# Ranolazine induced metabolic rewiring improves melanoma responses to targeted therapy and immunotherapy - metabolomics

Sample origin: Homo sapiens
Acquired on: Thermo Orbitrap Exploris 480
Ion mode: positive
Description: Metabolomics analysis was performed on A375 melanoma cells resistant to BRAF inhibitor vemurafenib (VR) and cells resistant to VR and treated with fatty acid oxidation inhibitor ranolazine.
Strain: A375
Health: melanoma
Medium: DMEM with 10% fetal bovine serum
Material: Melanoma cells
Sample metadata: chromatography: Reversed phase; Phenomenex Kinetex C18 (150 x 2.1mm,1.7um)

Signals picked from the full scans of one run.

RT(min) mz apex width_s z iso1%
0.97 69.070 7.4e4 53 - -
0.98 299.258 1.1e5 78 - -
0.99 99.014 1.2e5 6 - -
0.99 75.055 8.1e4 64 - -
0.99 305.098 1.9e5 6 - -
0.99 171.100 4.4e4 14 - -
1.00 90.008 7.3e4 1 - -
1.00 111.522 4.4e4 3 - -
1.00 69.045 4.3e4 58 - -
1.00 331.284 4.4e5 66 - -
1.00 157.086 5.2e4 21 - -
1.01 121.065 6.5e5 58 - -
1.01 313.274 1.7e5 63 - -
1.01 136.062 9.2e4 52 - -
1.01 110.522 5.5e4 7 - -
1.01 227.408 9.0e4 2 - -
1.01 99.044 8.6e4 57 - -
1.02 120.089 8.8e4 58 - -
1.02 88.023 5.6e4 2 - -
1.02 99.014 1.0e5 2 - -
1.03 192.115 6.6e4 74 - -
1.03 119.086 7.8e5 72 - -
1.03 99.512 5.8e5 26 - -
1.03 237.221 7.4e4 63 - -
1.03 90.008 9.2e4 2 - -
1.03 227.409 9.2e4 6 - -
1.04 271.283 4.5e4 50 - -
1.05 257.211 4.0e4 10 - -
1.06 606.920 2.0e5 46 - -
1.06 218.139 1.5e5 4 - -
1.06 99.014 9.2e4 3 - -
1.06 87.044 5.2e4 58 - -
1.06 610.184 4.1e4 26 - -
1.06 111.521 4.0e4 5 - -
1.06 508.003 6.9e5 41 1 13
1.06 301.978 7.0e4 13 - -
1.06 101.509 4.4e4 16 - -
1.07 110.522 5.7e4 4 - -
1.07 211.169 4.5e4 61 - -
1.07 289.966 9.9e4 26 - -
1.07 88.023 4.9e4 2 - -
1.09 91.028 1.6e5 50 - -
1.09 162.058 2.1e5 12 - -
1.09 90.008 9.0e4 4 - -
1.10 255.232 2.4e5 77 - -
1.11 81.070 5.4e4 61 - -
1.12 74.531 5.0e4 46 - -
1.12 90.008 1.1e5 9 - -
1.12 99.034 4.8e4 42 - -
1.12 159.102 4.2e4 15 - -
1.12 293.992 7.1e4 20 - -
1.12 101.071 6.2e4 56 - -
1.13 73.532 3.4e5 54 - -
1.13 227.410 6.1e4 3 - -
1.13 88.023 5.3e4 2 - -
1.13 94.045 2.8e5 59 - -
1.13 321.987 6.8e4 14 - -
1.13 110.522 5.1e4 7 - -
1.13 171.102 5.1e4 15 - -
1.14 166.082 6.1e4 4 - -
1.14 403.219 5.7e4 12 - -
1.16 145.035 1.1e5 48 - -
1.16 359.316 1.8e5 59 - -
1.16 101.096 1.3e5 55 - -
1.16 99.014 1.1e5 6 - -
1.16 569.930 5.6e4 30 - -
1.17 88.023 4.8e4 2 - -
1.17 91.054 4.2e4 57 - -
1.19 111.039 7.3e4 18 - -
1.19 111.522 4.4e4 3 - -
1.19 88.023 4.4e4 1 - -
1.20 301.474 1.9e5 34 - -
1.20 332.288 1.2e5 56 - -
1.20 103.050 5.3e4 63 - -
1.20 96.553 7.1e4 24 - -
1.20 85.065 5.9e4 24 - -
1.20 83.039 4.9e4 51 - -
1.21 116.524 4.3e4 9 - -
1.21 160.116 1.3e5 82 - -
1.21 88.023 5.4e4 2 - -
1.22 131.082 8.0e4 46 - -
1.22 110.522 4.8e4 4 - -
1.22 99.014 9.9e4 3 - -
1.22 166.081 6.6e4 11 - -
1.22 403.215 5.4e4 72 - -
1.22 280.961 4.2e4 33 - -
1.23 341.305 5.8e4 63 - -
1.24 204.087 5.4e4 48 - -
1.24 82.022 1.1e5 52 - -
1.24 113.528 6.1e4 34 - -
1.25 74.032 4.4e4 18 - -
1.26 165.983 6.4e4 47 - -
1.26 578.926 4.1e4 43 - -
1.28 99.014 1.0e5 2 - -
1.28 171.101 5.0e4 3 - -
1.29 88.023 5.5e4 3 - -
1.29 90.008 9.3e4 4 - -
1.30 99.014 9.4e4 1 - -
1.31 227.410 4.8e5 1 - -
1.31 154.967 7.1e4 48 - -
